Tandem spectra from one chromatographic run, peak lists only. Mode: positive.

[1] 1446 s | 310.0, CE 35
113.9 ... 41
202.0 ... 44
203.8 ... 80
243.9 ... 183
245.8 ... 319
247.0 ... 52
267.8 ... 405
281.8 ... 999
292.0 ... 132
309.9 ... 956

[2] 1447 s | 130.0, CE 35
83.8 ... 304
129.9 ... 999

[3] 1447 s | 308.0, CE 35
179.0 ... 41
201.9 ... 165
209.1 ... 44
243.9 ... 611
245.0 ... 123
265.8 ... 395
279.9 ... 999
281.0 ... 50
290.2 ... 116
307.9 ... 948

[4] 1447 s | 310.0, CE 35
114.0 ... 41
201.8 ... 61
203.9 ... 91
243.9 ... 158
246.0 ... 383
247.1 ... 48
267.8 ... 382
281.9 ... 999
292.0 ... 80
309.9 ... 896

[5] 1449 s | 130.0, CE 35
83.8 ... 308
129.9 ... 999

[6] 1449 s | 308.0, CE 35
174.9 ... 44
201.9 ... 147
208.0 ... 49
209.0 ... 57
244.0 ... 567
245.0 ... 108
265.8 ... 412
279.9 ... 988
290.1 ... 78
290.9 ... 47
307.9 ... 999

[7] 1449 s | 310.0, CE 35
201.9 ... 41
203.9 ... 81
243.9 ... 191
245.9 ... 384
267.8 ... 402
281.9 ... 999
292.1 ... 85
309.9 ... 918

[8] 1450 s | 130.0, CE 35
83.8 ... 324
129.8 ... 999

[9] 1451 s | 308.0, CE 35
201.9 ... 133
207.9 ... 44
209.0 ... 52
243.9 ... 567
244.9 ... 110
265.8 ... 411
279.9 ... 999
290.0 ... 83
291.0 ... 42
307.9 ... 956

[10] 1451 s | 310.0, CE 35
201.9 ... 44
203.9 ... 112
243.9 ... 170
246.0 ... 378
247.0 ... 50
267.9 ... 433
281.9 ... 999
292.0 ... 103
309.9 ... 921

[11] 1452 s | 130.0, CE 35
83.8 ... 338
129.9 ... 999

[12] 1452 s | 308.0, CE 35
201.9 ... 128
243.9 ... 522
245.1 ... 81
265.9 ... 384
279.9 ... 999
290.0 ... 84
307.9 ... 919

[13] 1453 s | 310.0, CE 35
202.0 ... 45
203.9 ... 98
244.0 ... 171
246.0 ... 340
247.1 ... 62
267.9 ... 445
281.9 ... 999
292.0 ... 92
310.0 ... 973

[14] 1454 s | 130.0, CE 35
83.8 ... 334
129.8 ... 999

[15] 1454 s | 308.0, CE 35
202.0 ... 140
208.0 ... 44
209.1 ... 44
243.9 ... 548
245.1 ... 105
265.8 ... 388
279.9 ... 924
290.1 ... 71
308.0 ... 999

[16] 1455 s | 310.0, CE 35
203.8 ... 90
243.9 ... 197
245.3 ... 41
245.9 ... 292
247.1 ... 59
267.8 ... 395
281.8 ... 999
292.0 ... 90
310.0 ... 899

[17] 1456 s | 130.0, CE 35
83.8 ... 330
129.9 ... 999

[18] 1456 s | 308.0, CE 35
201.9 ... 172
243.9 ... 559
245.0 ... 75
265.9 ... 397
279.9 ... 999
290.1 ... 100
307.9 ... 798

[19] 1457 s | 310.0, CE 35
201.9 ... 52
203.9 ... 104
243.9 ... 166
245.9 ... 434
247.0 ... 49
267.9 ... 441
281.9 ... 999
292.0 ... 69
309.9 ... 838

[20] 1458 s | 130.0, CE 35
83.8 ... 258
129.8 ... 999

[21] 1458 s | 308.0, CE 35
202.0 ... 150
208.0 ... 50
209.0 ... 42
243.9 ... 567
245.1 ... 104
265.8 ... 439
280.0 ... 994
290.0 ... 89
290.9 ... 48
307.9 ... 999

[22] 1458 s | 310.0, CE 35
203.9 ... 124
244.0 ... 177
245.8 ... 360
246.9 ... 69
267.8 ... 425
281.9 ... 999
292.1 ... 114
309.9 ... 999

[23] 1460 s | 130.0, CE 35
83.8 ... 333
129.9 ... 999

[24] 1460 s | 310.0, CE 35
203.9 ... 92
207.9 ... 43
244.1 ... 164
245.9 ... 327
247.0 ... 42
267.9 ... 417
281.9 ... 999
292.2 ... 55
309.9 ... 920

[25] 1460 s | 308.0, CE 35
175.0 ... 41
201.8 ... 162
207.9 ... 39
209.0 ... 48
243.9 ... 567
244.9 ... 90
265.9 ... 433
279.9 ... 961
290.0 ... 119
308.0 ... 999

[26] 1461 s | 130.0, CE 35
83.8 ... 292
129.8 ... 999

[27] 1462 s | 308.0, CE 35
201.9 ... 166
209.0 ... 47
244.0 ... 599
245.0 ... 80
265.9 ... 450
279.9 ... 999
289.9 ... 102
290.9 ... 46
307.9 ... 994

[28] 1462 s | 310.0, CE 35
203.9 ... 91
243.9 ... 145
245.1 ... 41
246.0 ... 278
267.9 ... 368
281.9 ... 999
291.9 ... 86
309.9 ... 950

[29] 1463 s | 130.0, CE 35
83.8 ... 311
129.8 ... 999

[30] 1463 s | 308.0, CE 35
201.8 ... 151
208.0 ... 42
209.1 ... 43
243.9 ... 583
245.0 ... 101
265.9 ... 388
279.9 ... 999
290.1 ... 70
307.9 ... 966

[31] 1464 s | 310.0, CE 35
201.8 ... 45
203.9 ... 78
244.0 ... 136
246.0 ... 338
247.0 ... 43
267.8 ... 400
282.0 ... 999
292.0 ... 69
309.9 ... 845

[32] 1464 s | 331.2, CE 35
210.1 ... 999
314.1 ... 123

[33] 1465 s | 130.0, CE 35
83.8 ... 314
129.8 ... 999

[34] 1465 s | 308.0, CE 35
174.9 ... 44
201.9 ... 187
207.9 ... 54
243.9 ... 602
245.0 ... 66
265.9 ... 432
279.9 ... 999
290.0 ... 94
307.9 ... 915

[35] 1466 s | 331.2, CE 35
210.0 ... 999
314.1 ... 122

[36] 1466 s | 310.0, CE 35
201.9 ... 59
203.9 ... 113
244.0 ... 152
246.0 ... 338
247.0 ... 66
267.9 ... 356
281.9 ... 999
292.0 ... 81
309.9 ... 915

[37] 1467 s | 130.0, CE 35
83.8 ... 310
129.8 ... 999

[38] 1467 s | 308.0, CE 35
201.9 ... 149
208.0 ... 47
244.0 ... 642
244.9 ... 118
265.9 ... 460
279.9 ... 999
290.1 ... 99
307.9 ... 986

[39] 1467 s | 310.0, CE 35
114.0 ... 43
201.8 ... 43
203.9 ... 115
243.9 ... 215
245.1 ... 41
246.0 ... 359
247.0 ... 41
267.8 ... 459
281.9 ... 999
292.2 ... 125
309.9 ... 989

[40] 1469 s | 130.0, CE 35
83.8 ... 331
129.8 ... 999

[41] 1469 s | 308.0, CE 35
201.9 ... 150
209.0 ... 58
243.9 ... 478
244.9 ... 88
265.8 ... 376
279.9 ... 930
290.1 ... 86
307.9 ... 999

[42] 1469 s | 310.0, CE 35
203.9 ... 81
244.1 ... 180
245.8 ... 318
267.9 ... 407
281.9 ... 920
292.1 ... 75
309.9 ... 999

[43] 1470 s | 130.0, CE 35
83.8 ... 310
129.9 ... 999

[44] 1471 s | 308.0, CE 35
201.9 ... 157
208.0 ... 48
209.0 ... 56
243.9 ... 578
244.9 ... 79
265.9 ... 472
279.9 ... 999
290.0 ... 77
307.9 ... 949

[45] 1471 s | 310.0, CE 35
203.9 ... 103
244.0 ... 171
245.9 ... 286
267.8 ... 393
281.9 ... 999
291.9 ... 89
309.9 ... 917

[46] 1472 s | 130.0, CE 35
83.8 ... 320
129.9 ... 999

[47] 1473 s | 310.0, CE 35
203.8 ... 101
243.9 ... 158
246.0 ... 331
247.0 ... 47
267.9 ... 348
281.9 ... 999
292.0 ... 105
309.9 ... 816

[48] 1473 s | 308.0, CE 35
174.7 ... 39
201.8 ... 152
209.0 ... 39
243.9 ... 563
245.1 ... 100
265.9 ... 429
279.9 ... 963
290.1 ... 98
291.1 ... 56
307.9 ... 999

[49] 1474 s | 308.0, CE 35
201.9 ... 155
208.0 ... 43
208.9 ... 52
243.9 ... 518
245.0 ... 84
265.8 ... 355
279.9 ... 999
290.1 ... 92
307.9 ... 912

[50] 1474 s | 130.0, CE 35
83.8 ... 327
129.9 ... 999

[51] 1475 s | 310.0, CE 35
202.0 ... 54
203.8 ... 99
244.0 ... 159
246.0 ... 320
267.8 ... 456
281.9 ... 999
292.1 ... 104
309.9 ... 884

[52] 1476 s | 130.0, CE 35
83.8 ... 301
129.8 ... 999

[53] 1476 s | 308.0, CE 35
201.9 ... 170
208.0 ... 37
209.0 ... 62
243.9 ... 591
244.9 ... 80
265.8 ... 410
279.9 ... 907
290.2 ... 118
308.0 ... 999

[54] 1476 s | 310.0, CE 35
203.9 ... 98
243.9 ... 151
245.9 ... 359
247.0 ... 50
267.8 ... 405
281.9 ... 999
292.0 ... 78
309.9 ... 846

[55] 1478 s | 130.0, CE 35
83.8 ... 324
129.8 ... 999

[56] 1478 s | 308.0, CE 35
174.9 ... 53
201.9 ... 180
207.9 ... 44
208.9 ... 56
243.9 ... 618
245.0 ... 73
265.8 ... 392
279.9 ... 914
290.0 ... 99
290.9 ... 40
307.9 ... 999

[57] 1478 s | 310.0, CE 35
113.9 ... 41
201.9 ... 60
203.9 ... 109
209.0 ... 40
244.0 ... 186
245.3 ... 59
245.9 ... 398
246.9 ... 43
267.9 ... 446
281.9 ... 987
292.0 ... 84
310.0 ... 999

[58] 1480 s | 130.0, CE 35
83.8 ... 317
129.9 ... 999

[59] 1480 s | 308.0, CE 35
201.9 ... 161
209.1 ... 54
244.0 ... 527
245.0 ... 102
265.9 ... 398
279.9 ... 999
290.1 ... 57
307.9 ... 980

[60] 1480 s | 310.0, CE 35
201.8 ... 57
203.8 ... 92
243.9 ... 214
245.9 ... 424
247.0 ... 69
267.9 ... 410
281.9 ... 999
292.1 ... 84
309.9 ... 949

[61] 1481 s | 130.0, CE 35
83.8 ... 314
129.9 ... 999

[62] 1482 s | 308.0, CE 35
201.9 ... 153
208.1 ... 50
209.1 ... 50
243.9 ... 554
245.0 ... 72
265.8 ... 420
279.9 ... 972
290.0 ... 103
291.1 ... 41
307.9 ... 999

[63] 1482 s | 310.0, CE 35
201.9 ... 55
203.8 ... 97
243.9 ... 175
245.9 ... 338
246.9 ... 49
267.9 ... 356
281.9 ... 999
291.9 ... 111
309.9 ... 934

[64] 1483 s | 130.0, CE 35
83.8 ... 331
129.9 ... 999

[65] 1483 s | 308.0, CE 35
201.9 ... 122
208.0 ... 52
208.9 ... 41
243.9 ... 536
245.1 ... 72
265.9 ... 425
279.9 ... 900
290.0 ... 106
308.0 ... 999

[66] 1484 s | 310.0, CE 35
113.8 ... 41
201.9 ... 40
203.9 ... 73
208.0 ... 44
244.0 ... 155
246.0 ... 304
247.0 ... 57
267.8 ... 411
281.9 ... 999
292.0 ... 92
309.9 ... 976

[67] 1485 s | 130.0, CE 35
83.8 ... 304
129.9 ... 999

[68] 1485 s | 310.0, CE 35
114.0 ... 49
201.9 ... 50
203.9 ... 119
243.9 ... 175
245.9 ... 343
246.9 ... 46
267.8 ... 400
281.9 ... 999
292.0 ... 93
309.9 ... 999

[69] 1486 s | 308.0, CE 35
201.9 ... 130
208.0 ... 46
208.9 ... 60
243.9 ... 578
245.0 ... 72
265.9 ... 453
279.9 ... 985
290.1 ... 102
308.0 ... 999

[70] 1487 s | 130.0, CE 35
83.8 ... 332
129.9 ... 999

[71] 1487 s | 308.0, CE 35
201.9 ... 133
207.9 ... 50
209.0 ... 48
244.0 ... 569
245.0 ... 86
265.9 ... 454
279.9 ... 956
290.1 ... 93
291.0 ... 42
307.9 ... 999

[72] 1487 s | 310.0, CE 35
201.9 ... 50
203.9 ... 75
243.9 ... 198
246.0 ... 325
246.9 ... 58
267.9 ... 433
282.0 ... 999
292.1 ... 93
309.9 ... 941

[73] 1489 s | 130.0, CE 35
83.8 ... 319
129.9 ... 999

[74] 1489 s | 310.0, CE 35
203.7 ... 111
244.0 ... 164
245.9 ... 448
247.0 ... 62
267.9 ... 410
281.9 ... 999
292.1 ... 120
310.0 ... 974

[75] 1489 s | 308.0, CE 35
201.9 ... 170
208.0 ... 68
243.9 ... 654
245.0 ... 81
265.9 ... 427
279.9 ... 979
290.0 ... 113
307.9 ... 999

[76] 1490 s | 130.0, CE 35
83.8 ... 332
129.9 ... 999

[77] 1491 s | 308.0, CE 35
174.8 ... 49
201.8 ... 176
244.0 ... 529
245.0 ... 103
265.8 ... 394
279.9 ... 999
290.1 ... 67
291.1 ... 46
308.0 ... 927

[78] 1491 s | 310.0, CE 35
203.9 ... 82
243.9 ... 160
246.0 ... 302
247.1 ... 41
267.8 ... 383
281.9 ... 999
292.1 ... 68
309.9 ... 869

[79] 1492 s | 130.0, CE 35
83.8 ... 312
129.8 ... 999

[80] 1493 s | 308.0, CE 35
201.9 ... 193
244.0 ... 565
245.0 ... 106
265.9 ... 460
279.9 ... 997
290.1 ... 103
308.0 ... 999

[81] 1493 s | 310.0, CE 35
114.0 ... 46
201.9 ... 45
203.8 ... 93
243.9 ... 182
245.9 ... 376
247.0 ... 54
267.8 ... 406
281.9 ... 999
292.0 ... 91
309.9 ... 968

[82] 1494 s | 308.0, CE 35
202.0 ... 147
209.1 ... 50
243.9 ... 589
245.0 ... 94
265.8 ... 460
279.9 ... 986
280.9 ... 42
290.0 ... 111
307.9 ... 999

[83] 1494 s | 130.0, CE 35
83.8 ... 306
129.8 ... 999

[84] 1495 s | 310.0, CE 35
202.0 ... 57
203.8 ... 116
244.0 ... 219
245.9 ... 363
247.1 ... 47
267.8 ... 396
281.9 ... 999
292.0 ... 96
309.9 ... 984

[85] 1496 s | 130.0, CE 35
83.8 ... 302
129.9 ... 999

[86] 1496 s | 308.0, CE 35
201.9 ... 130
207.9 ... 44
243.9 ... 484
245.0 ... 78
265.8 ... 394
279.9 ... 960
290.0 ... 67
307.9 ... 999

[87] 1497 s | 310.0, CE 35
202.0 ... 57
203.9 ... 86
243.9 ... 171
245.9 ... 389
267.9 ... 462
281.9 ... 999
292.0 ... 99
309.9 ... 945

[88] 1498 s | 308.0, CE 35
202.0 ... 125
207.9 ... 52
243.9 ... 552
245.0 ... 57
265.9 ... 392
279.9 ... 956
290.2 ... 102
307.9 ... 999

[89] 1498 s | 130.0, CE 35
83.8 ... 313
129.8 ... 999

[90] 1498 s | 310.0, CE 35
114.0 ... 43
201.9 ... 60
203.8 ... 110
244.0 ... 184
246.0 ... 298
247.0 ... 48
267.9 ... 410
281.9 ... 993
292.0 ... 115
309.9 ... 999

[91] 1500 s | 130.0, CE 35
83.8 ... 310
129.8 ... 999

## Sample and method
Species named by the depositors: Solanum lycopersicum
Acquired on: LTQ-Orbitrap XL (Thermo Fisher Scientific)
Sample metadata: organism: Solanum lycopersicum; dev stage: stage 4 fruit; isolate: KTP001; tissue: fruit
Data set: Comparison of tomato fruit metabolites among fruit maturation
